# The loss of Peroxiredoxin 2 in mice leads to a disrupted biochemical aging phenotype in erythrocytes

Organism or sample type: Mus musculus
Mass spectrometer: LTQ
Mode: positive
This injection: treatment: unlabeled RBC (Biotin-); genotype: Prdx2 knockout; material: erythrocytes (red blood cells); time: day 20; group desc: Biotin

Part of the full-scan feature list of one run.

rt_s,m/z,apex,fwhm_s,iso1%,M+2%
283,742.2,5.7e4,3,-,-
283,840.2,5.3e4,3,-,-
283,983.2,4.1e4,5,-,-
283,799.3,4.1e4,2,-,-
283,578.4,4.0e4,2,-,-
283,847.5,3.8e4,4,-,-
283,707.8,2.9e4,2,-,-
283,902.0,2.3e4,5,-,-
283,996.3,1.8e4,2,-,-
283,620.2,1.1e4,2,-,-
283,964.9,1.0e4,4,-,-
284,548.3,5.2e4,4,30,-
284,727.0,5.0e4,4,67,-
284,788.9,4.6e4,4,-,-
284,721.5,4.6e4,3,-,-
284,445.3,3.5e4,2,-,-
284,942.2,3.4e4,5,-,-
284,981.8,3.0e4,3,-,-
284,974.3,2.7e4,2,-,-
284,723.2,2.6e4,3,-,-
284,725.4,2.2e4,3,-,-
284,712.1,1.9e4,2,-,-
284,775.3,1.5e4,2,-,-
284,363.2,8.9e3,4,-,-
284,962.4,4.7e4,4,-,-
284,846.8,4.3e4,2,-,-
284,580.2,3.9e4,2,-,-
284,733.6,3.8e4,3,-,-
284,954.3,3.7e4,4,-,-
284,968.5,3.5e4,3,-,-
284,825.7,3.3e4,4,-,-
284,914.4,3.1e4,3,-,-
284,723.6,2.6e4,5,-,-
284,734.1,2.6e4,3,-,-
284,587.1,2.5e4,2,-,-
284,655.0,2.5e4,3,-,-
284,231.9,2.2e4,4,-,-
284,637.8,1.8e4,5,-,-
284,838.3,1.7e4,2,-,-
284,836.2,6.4e4,4,-,-
284,894.8,5.8e4,2,45,-
284,780.1,5.7e4,4,-,-
284,809.9,5.2e4,4,-,-
284,796.2,3.8e4,3,-,-
284,803.2,3.8e4,4,-,-
284,683.4,2.8e4,3,-,-
284,596.7,2.3e4,2,-,-
284,654.0,2.3e4,2,-,-
284,589.3,2.3e4,2,-,-
284,296.0,1.0e4,5,-,-
285,489.4,5.0e4,2,25,-
285,977.2,4.8e4,5,-,-
285,791.8,4.2e4,3,-,-
285,829.4,4.2e4,5,-,-
285,894.4,2.6e4,6,-,-
285,993.2,2.6e4,4,-,-
285,730.6,2.6e4,4,-,-
285,741.2,2.1e4,4,-,-
285,408.6,1.5e4,2,-,-
285,335.1,1.0e4,6,-,-
285,398.3,9.3e3,7,-,-
285,467.1,8.4e3,2,-,-
285,853.7,5.4e4,4,-,-
285,625.7,4.9e4,2,-,-
285,769.4,4.6e4,4,-,-
285,728.9,3.7e4,4,-,-
285,911.8,3.5e4,4,-,-
285,775.9,2.8e4,2,-,-
285,618.2,1.3e4,2,-,-
285,238.1,1.3e4,7,-,-
285,318.1,1.3e4,2,-,-
286,774.3,5.9e4,4,-,-
286,534.9,5.9e4,2,-,-
286,529.3,4.3e4,2,-,-
286,818.6,4.1e4,3,49,-
286,747.4,3.6e4,2,-,-
286,994.0,3.2e4,2,-,-
286,875.4,2.8e4,3,-,-
286,145.2,1.9e4,6,-,-
286,508.8,1.2e4,2,-,-
286,852.0,6.2e4,7,-,-
286,535.7,6.1e4,2,44,-
286,915.4,6.0e4,2,-,-
286,913.2,5.9e4,2,-,-
286,800.6,5.5e4,8,-,-
286,798.1,5.1e4,2,-,-
286,757.6,4.8e4,2,-,-
286,725.8,4.3e4,3,-,-
286,991.6,3.5e4,2,-,-
286,533.3,3.3e4,2,-,-
286,773.6,1.1e4,3,-,-
286,944.1,6.6e4,4,-,-
286,633.2,6.1e4,4,-,-
286,895.4,5.9e4,3,-,-
286,307.2,5.5e4,2,-,-
286,636.9,5.3e4,2,-,-
286,905.4,4.6e4,2,-,-
286,966.9,4.5e4,2,-,-
286,532.2,4.2e4,2,-,-
286,315.2,4.2e4,2,-,-
286,974.1,2.2e4,2,-,-
286,434.3,2.2e4,5,-,-
287,988.8,5.6e4,1,-,-
287,799.7,5.3e4,4,-,-
287,970.9,5.2e4,2,-,-
287,986.9,4.7e4,5,-,-
287,642.1,3.4e4,3,-,-
287,539.5,3.3e4,2,-,-
287,807.0,2.8e4,2,-,-
287,654.6,2.2e4,3,-,-
287,797.2,6.1e4,3,-,-
287,855.8,5.5e4,3,-,-
287,411.8,4.9e4,4,32,-
287,953.5,3.7e4,3,-,-
287,260.1,2.4e4,2,-,-
287,329.5,2.4e4,7,-,-
287,336.8,1.7e4,5,-,-
288,663.2,6.7e4,2,-,-
288,578.6,5.6e4,3,-,-
288,907.6,5.5e4,2,-,-
288,693.6,5.5e4,2,-,-
288,873.3,4.8e4,2,-,-
288,547.1,3.0e4,2,-,-
288,775.1,2.3e4,4,-,-
288,390.7,2.0e4,5,-,-
288,259.0,1.4e4,4,-,-
288,304.2,9.1e3,3,-,-
288,943.5,5.8e4,2,-,-
288,934.1,5.5e4,3,-,-
288,817.4,4.7e4,4,-,-
288,581.1,4.7e4,2,-,-
288,567.5,4.7e4,2,-,-
288,732.8,4.5e4,4,-,-
288,988.0,4.4e4,5,-,-
288,845.7,3.9e4,3,-,-
288,272.2,3.8e4,2,-,-
288,634.4,2.7e4,2,-,-
288,981.3,2.6e4,2,-,-
288,266.2,2.5e4,2,-,-
288,752.3,1.5e4,3,-,-
288,273.2,1.5e4,4,-,-
288,290.2,1.4e4,4,-,-
288,384.5,1.2e4,3,-,-
288,878.4,6.3e4,4,-,-
288,689.7,6.1e4,2,-,-
288,694.5,6.0e4,2,-,-
288,931.0,5.6e4,5,-,-
288,585.4,4.3e4,3,-,-
288,592.2,4.1e4,2,-,-
288,707.4,1.9e4,3,-,-
288,314.1,1.3e4,5,-,-
289,932.1,6.7e4,2,-,-
289,880.0,6.2e4,2,-,-
289,963.9,5.3e4,2,-,-
289,874.0,4.9e4,2,-,-
289,255.3,4.3e4,4,-,-
289,597.2,3.7e4,3,-,-
289,604.6,2.8e4,3,-,-
289,973.3,2.6e4,4,-,-
289,308.2,1.5e4,7,-,-
289,349.2,1.0e4,7,-,-
289,343.3,9.9e3,3,-,-
289,584.0,5.5e4,3,-,-
289,773.2,5.3e4,4,-,-
289,716.1,5.3e4,3,-,-
289,723.9,4.9e4,2,-,-
289,905.8,4.7e4,4,-,-
289,704.9,4.6e4,3,-,-
289,724.7,4.3e4,2,-,-
289,721.9,3.7e4,3,-,-
289,912.7,3.4e4,4,-,-
289,838.3,2.1e4,4,-,-
290,607.1,6.0e4,4,-,-
290,913.3,5.5e4,4,-,-
290,875.9,5.1e4,5,-,-
290,877.3,5.0e4,5,-,-
290,619.2,4.9e4,5,-,-
290,987.5,3.7e4,7,-,-
290,228.2,6.6e4,2,-,-
290,889.0,6.3e4,4,-,-
290,540.3,5.1e4,1,-,-
290,949.8,4.6e4,4,-,-
290,922.2,4.5e4,5,-,-
290,738.8,4.0e4,2,-,-
290,543.7,3.9e4,2,-,-
290,901.2,3.7e4,4,-,-
290,747.8,3.0e4,4,-,-
290,725.4,2.9e4,4,-,-
290,282.3,2.8e4,3,-,-
290,531.8,1.9e4,4,-,-
290,413.4,1.1e4,3,-,-
290,933.4,5.8e4,2,-,-
290,830.2,5.7e4,6,-,-
290,969.8,5.7e4,2,-,-
290,963.6,5.7e4,4,-,-
290,791.9,5.6e4,2,-,-
290,969.1,5.2e4,2,-,-
290,929.8,4.5e4,2,-,-
290,942.3,3.9e4,4,-,-
290,974.5,3.2e4,3,-,-
290,810.2,3.2e4,4,-,-
290,547.4,3.1e4,3,-,-
290,552.0,1.7e4,2,-,-
291,658.3,6.5e4,1,-,-
291,793.7,5.8e4,3,-,-
291,942.8,4.9e4,3,-,-
291,896.3,4.8e4,2,-,-
291,776.8,4.7e4,3,-,-
291,811.7,3.6e4,2,-,-
291,756.5,3.4e4,4,-,-
291,470.2,9.0e3,5,-,-
291,793.2,6.4e4,3,-,-
291,784.7,6.3e4,4,47,-
291,991.8,5.8e4,2,28,-
291,572.2,5.7e4,2,-,-
291,672.6,5.4e4,3,-,-
291,761.0,3.9e4,3,-,-
291,665.9,3.8e4,2,-,-
291,706.2,3.6e4,3,52,-
291,569.7,3.1e4,2,-,-
291,766.0,2.7e4,2,-,-
291,390.4,1.7e4,3,-,-
292,867.7,6.5e4,3,-,-
292,832.1,6.1e4,3,-,-
292,852.2,5.3e4,3,-,-
292,708.2,4.1e4,2,-,-
292,813.1,4.0e4,3,-,-
292,591.3,3.8e4,3,-,-
292,941.2,3.7e4,2,-,-
292,526.2,3.6e4,3,-,-
292,805.1,3.4e4,4,-,-
292,923.0,3.1e4,6,-,-
292,879.5,2.6e4,3,-,-
292,410.3,2.4e4,3,-,-
292,817.5,2.3e4,3,-,-
292,826.9,2.3e4,6,-,-
292,611.0,1.9e4,5,-,-
292,845.9,5.7e4,2,-,-
292,704.4,5.6e4,3,-,-
292,913.8,4.9e4,3,-,-
292,610.4,4.7e4,2,-,-
292,876.1,4.7e4,8,-,-
292,902.3,3.8e4,6,-,-
292,740.0,3.5e4,3,68,-
292,295.6,2.7e4,1,-,-
292,839.7,2.7e4,3,-,-
292,459.3,1.4e4,3,-,-
292,311.3,1.0e4,2,-,-
293,910.9,6.5e4,6,59,-
293,715.5,6.4e4,5,-,-
293,985.3,6.3e4,6,-,-
293,983.6,6.2e4,4,54,-
293,964.8,5.9e4,2,-,-
293,733.9,5.0e4,5,-,-
293,733.1,4.4e4,3,-,-
293,880.6,3.5e4,4,-,-
293,860.2,3.2e4,2,-,-
293,577.5,2.5e4,4,-,-
293,809.2,2.3e4,3,-,-
293,736.2,2.3e4,5,-,-
293,747.9,1.9e4,3,-,-
293,576.6,1.7e4,4,-,-
293,223.1,6.0e4,4,-,-
293,195.2,5.6e4,8,-,-
293,989.4,5.3e4,4,-,-
293,864.9,3.9e4,7,-,-
293,643.4,3.8e4,2,-,-
293,901.5,3.8e4,7,-,-
293,962.9,3.7e4,3,-,-
293,206.2,3.7e4,20,-,-
293,995.8,3.2e4,4,-,-
293,656.2,2.6e4,1,-,-
293,631.6,2.5e4,3,-,-
293,854.9,1.8e4,2,-,-
293,348.3,1.1e4,4,-,-
293,387.3,9.6e3,4,-,-
293,887.5,6.3e4,1,-,-
293,562.2,5.6e4,3,-,-
293,827.4,4.6e4,4,-,-
293,955.7,3.0e4,4,-,-
293,363.3,1.0e4,3,-,-
294,963.8,4.3e4,5,-,-
294,944.4,4.3e4,3,70,-
294,772.2,3.7e4,2,-,-
294,721.1,3.6e4,3,-,-
294,894.4,3.1e4,2,-,-
294,892.9,3.0e4,3,-,-
294,929.5,2.7e4,3,-,-
294,934.0,2.5e4,5,-,-
294,285.3,2.2e4,7,-,-
294,792.4,1.9e4,6,-,-
294,193.1,1.8e4,15,-,-
294,423.2,1.4e4,3,-,-
294,906.7,5.6e4,5,-,-
294,886.8,5.5e4,5,-,-
294,866.8,4.8e4,5,-,-
294,788.6,4.1e4,9,-,-
294,994.9,2.9e4,5,-,-
294,695.7,2.9e4,5,-,-
294,782.8,2.8e4,4,-,-
294,990.3,2.7e4,7,-,-
294,808.1,2.5e4,3,-,-
294,337.0,2.3e4,4,-,-
295,411.1,6.2e4,4,-,-
295,956.8,4.5e4,4,-,-
295,409.3,4.0e4,4,-,-
295,943.3,3.7e4,6,-,-
295,250.0,3.4e4,3,-,-
295,940.5,3.2e4,6,-,-
295,410.2,3.2e4,4,-,-
295,729.6,3.1e4,4,-,-
295,691.1,3.0e4,2,-,-
295,160.3,1.7e4,13,-,-
295,162.1,1.2e4,12,-,-
295,998.7,5.8e4,5,-,-
295,972.5,5.3e4,2,-,-
295,839.2,4.8e4,3,-,-
295,848.8,3.8e4,7,-,-
295,812.1,3.7e4,5,-,-
295,909.0,3.3e4,3,-,-
295,994.4,3.2e4,6,-,-
295,797.0,2.9e4,3,-,-
295,758.4,2.7e4,3,-,-
295,842.6,2.4e4,5,-,-
295,718.7,2.2e4,5,-,-
295,741.5,2.0e4,3,-,-
295,639.3,1.5e4,3,-,-
295,922.6,5.6e4,3,-,-
295,172.3,4.1e4,19,-,-
295,961.4,3.9e4,3,-,-
295,855.6,3.5e4,4,-,-
295,344.3,3.4e4,3,-,-
295,950.4,2.9e4,3,-,-
295,574.3,2.8e4,2,-,-
295,947.9,2.7e4,4,-,-
295,504.4,2.7e4,4,-,-
295,305.3,2.7e4,4,-,-
295,926.6,2.6e4,2,-,-
295,686.2,2.4e4,3,-,-
295,641.4,2.3e4,4,-,-
295,924.3,2.3e4,3,-,-
295,313.3,2.0e4,6,-,-
295,678.0,1.7e4,3,-,-
295,360.3,1.5e4,3,-,-
295,115.1,1.4e4,9,-,-
295,414.0,8.8e3,3,-,-
296,262.0,4.7e4,3,-,-
296,825.9,4.2e4,3,-,-
296,919.0,4.1e4,5,-,-
296,267.2,3.9e4,2,-,-
296,503.3,3.7e4,3,-,-
296,915.5,3.6e4,8,-,-
296,797.9,3.4e4,3,-,-
296,183.1,3.2e4,19,-,-
296,978.4,2.9e4,2,-,-
296,412.2,2.8e4,3,-,-
296,473.4,2.6e4,3,-,-
296,954.9,2.6e4,4,-,-
296,866.3,2.4e4,7,-,-
296,739.1,2.2e4,5,-,-
296,413.2,1.9e4,4,-,-
296,726.4,1.7e4,3,-,-
296,652.5,1.5e4,5,-,-
296,688.5,1.4e4,4,-,-
296,209.0,5.8e4,4,-,-
296,586.3,4.9e4,3,-,-
296,805.3,4.6e4,3,-,-
296,974.5,3.9e4,2,-,-
296,888.0,3.8e4,3,-,-
296,779.3,3.2e4,3,-,-
296,869.0,2.8e4,3,-,-
296,778.4,2.5e4,3,-,-
296,878.7,2.3e4,3,-,-
296,700.3,2.2e4,3,-,-
296,266.1,1.9e4,3,-,-
296,813.0,1.6e4,8,-,-
296,766.3,1.4e4,6,-,-
297,832.3,6.6e4,4,-,-
297,399.3,5.8e4,2,-,-
297,893.4,4.8e4,3,-,-
297,591.4,4.6e4,2,-,-
297,875.0,4.5e4,6,-,-
297,942.5,4.1e4,5,-,-
297,951.7,3.9e4,6,76,-
297,361.3,3.5e4,2,-,-
297,357.2,3.4e4,3,-,-
297,773.7,3.3e4,6,-,-
297,642.7,3.1e4,3,-,-
297,820.2,3.1e4,3,-,-
297,894.0,3.0e4,1,-,-
297,784.1,2.7e4,4,-,-
297,759.7,1.8e4,4,-,-
297,343.2,1.7e4,5,-,-
297,630.3,1.5e4,6,-,-
297,321.1,1.5e4,3,-,-
297,716.7,1.2e4,3,-,-
297,730.6,1.2e4,5,-,-
297,909.7,4.3e4,3,-,-
297,968.5,3.4e4,1,-,-
297,928.7,3.0e4,5,-,-
